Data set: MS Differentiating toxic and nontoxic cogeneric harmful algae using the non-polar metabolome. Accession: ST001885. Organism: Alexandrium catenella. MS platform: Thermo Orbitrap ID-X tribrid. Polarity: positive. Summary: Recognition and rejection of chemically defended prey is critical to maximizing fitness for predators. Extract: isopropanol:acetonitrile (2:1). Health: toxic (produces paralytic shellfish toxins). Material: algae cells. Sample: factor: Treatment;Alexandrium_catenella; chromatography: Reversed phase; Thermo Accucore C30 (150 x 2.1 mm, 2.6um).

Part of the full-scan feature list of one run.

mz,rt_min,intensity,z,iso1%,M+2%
644.385,1.55,3.9e5,1,36,-
267.172,1.56,6.8e5,1,13,-
646.326,1.57,1.1e6,1,32,8
923.678,1.57,1.1e6,1,62,11
945.659,1.57,9.9e5,1,49,11
400.306,1.57,5.9e5,1,21,-
476.358,1.58,1.2e6,1,23,-
665.437,1.58,3.7e5,1,54,-
332.331,1.60,7.9e5,1,26,-
316.321,1.61,2.7e6,1,21,-
692.416,1.62,9.7e5,1,44,14
584.356,1.63,2.4e6,1,41,-
1075.703,1.63,5.0e5,1,75,24
1053.722,1.64,2.0e6,1,65,24
428.337,1.64,1.6e6,1,26,-
708.411,1.64,1.0e6,1,52,-
309.206,1.64,9.7e5,1,21,-
442.353,1.64,9.7e5,1,26,-
341.232,1.64,7.1e5,1,16,-
337.237,1.64,5.7e5,1,25,-
277.180,1.64,4.5e5,1,14,-
884.594,1.65,8.6e5,1,46,10
494.432,1.65,7.1e5,1,38,-
680.379,1.65,5.7e5,-,-,-
928.621,1.65,4.3e5,1,52,-
406.280,1.65,4.3e5,1,24,-
363.214,1.65,3.7e5,1,20,-
444.309,1.66,3.7e6,1,26,-
840.568,1.66,1.4e6,1,42,17
472.340,1.66,4.0e5,1,29,-
796.542,1.67,1.9e6,1,46,12
421.233,1.67,7.6e5,1,17,-
279.159,1.68,3.3e6,1,22,-
708.489,1.68,3.2e6,1,41,8
752.516,1.68,2.9e6,1,43,9
301.141,1.68,1.4e6,1,16,-
205.086,1.68,1.1e6,1,11,-
324.217,1.68,4.9e5,-,-,-
664.463,1.69,3.4e6,1,38,8
354.984,1.69,4.6e5,-,-,-
620.437,1.69,3.2e6,1,36,7
660.489,1.69,1.1e6,1,29,-
704.516,1.69,4.8e5,1,33,-
616.463,1.70,1.7e6,1,36,-
581.347,1.70,3.5e5,-,-,-
572.436,1.71,3.9e6,1,32,5
576.410,1.71,2.6e6,1,34,-
568.339,1.71,6.8e5,-,-,-
865.039,1.71,5.9e5,2,67,-
173.448,1.71,4.3e5,-,-,-
1143.215,1.71,3.6e5,-,-,-
332.331,1.72,2.4e6,1,24,-
532.384,1.72,1.7e6,1,29,-
1146.224,1.72,6.9e5,-,-,-
558.602,1.72,5.1e5,-,-,-
566.185,1.72,4.9e5,-,-,-
377.269,1.72,4.7e5,-,-,-
556.349,1.73,4.0e6,1,32,-
508.447,1.73,1.4e6,1,48,-
488.358,1.73,1.2e6,1,43,-
489.340,1.73,8.0e5,-,-,-
173.449,1.73,7.2e5,-,-,-
460.294,1.73,4.2e5,-,-,-
445.314,1.74,1.1e6,1,31,-
649.229,1.74,6.4e5,1,25,-
652.343,1.74,6.3e5,1,24,-
423.332,1.74,5.7e5,-,-,-
646.326,1.74,4.2e5,1,43,-
401.287,1.75,1.7e6,1,23,-
504.320,1.75,5.4e5,-,-,-
561.304,1.75,5.1e5,-,-,-
408.368,1.75,4.6e5,-,-,-
598.395,1.75,3.7e5,1,27,-
468.389,1.76,3.4e6,1,21,-
379.305,1.76,3.4e6,1,24,-
713.282,1.76,1.3e6,1,45,-
422.384,1.76,1.3e6,1,27,-
444.332,1.76,9.1e5,1,25,-
452.395,1.76,8.5e5,-,-,-
466.410,1.76,8.0e5,-,-,-
596.343,1.76,5.0e5,-,-,-
532.351,1.76,5.0e5,-,-,-
575.284,1.76,3.5e5,-,-,-
308.280,1.77,1.5e6,1,21,-
357.261,1.77,1.1e6,1,21,-
313.235,1.77,7.3e5,-,-,-
496.421,1.77,5.9e5,1,46,-
548.346,1.77,4.7e5,1,29,-
378.358,1.77,3.8e5,-,-,-
512.416,1.78,1.4e6,1,28,-
592.372,1.78,1.1e6,1,33,-
384.311,1.78,4.3e5,1,27,-
636.399,1.79,1.5e6,1,35,-
556.442,1.79,1.0e6,1,34,-
336.283,1.79,9.2e5,-,-,-
600.468,1.79,5.6e5,1,41,-
665.462,1.79,4.3e5,1,23,-
663.336,1.79,4.3e5,1,23,-
619.310,1.79,3.9e5,-,-,-
725.483,1.79,3.8e5,1,48,-
